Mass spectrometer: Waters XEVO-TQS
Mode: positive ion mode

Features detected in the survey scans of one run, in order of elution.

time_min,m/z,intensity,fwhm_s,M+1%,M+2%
4.30,221.860,4.1e6,37,-,-
4.30,117.864,3.4e6,20,-,-
4.30,149.307,2.2e6,14,-,-
4.33,87.892,4.0e6,67,-,-
4.33,234.923,3.2e6,24,-,-
4.33,194.709,2.7e6,29,-,-
4.33,283.139,2.4e6,27,-,-
4.33,239.277,2.4e6,22,-,-
4.33,195.349,2.1e6,12,-,-
4.33,216.993,2.0e6,29,-,-
4.37,222.372,4.2e6,27,-,-
4.37,222.116,3.5e6,124,-,-
4.37,280.962,3.2e6,8,-,-
4.37,195.029,3.0e6,27,-,-
4.37,178.892,2.8e6,31,-,-
4.37,194.261,2.7e6,20,-,-
4.37,182.350,2.3e6,12,-,-
4.40,237.100,3.2e6,84,-,-
4.40,193.941,3.1e6,20,-,-
4.40,283.075,3.1e6,12,-,-
4.40,295.497,3.0e6,14,-,-
4.40,181.774,2.9e6,24,-,-
4.40,210.910,2.4e6,16,-,-
4.44,226.854,3.4e6,41,-,-
4.44,235.243,2.9e6,22,-,-
4.44,234.538,2.1e6,14,-,-
4.47,324.695,4.1e6,27,-,-
4.47,226.726,3.3e6,8,-,-
4.47,236.972,3.0e6,27,-,-
4.47,234.987,2.2e6,20,-,-
4.50,353.315,4.6e6,31,-,-
4.50,193.812,3.0e6,29,-,-
4.50,221.732,2.9e6,33,-,-
4.50,236.780,2.6e6,24,-,-
4.54,324.630,3.9e6,18,-,-
4.54,237.356,3.4e6,39,-,-
4.57,178.444,5.2e6,71,-,-
4.61,617.670,3.6e6,20,-,-
4.61,322.966,3.6e6,18,-,-
4.64,480.215,1.1e8,8,-,-
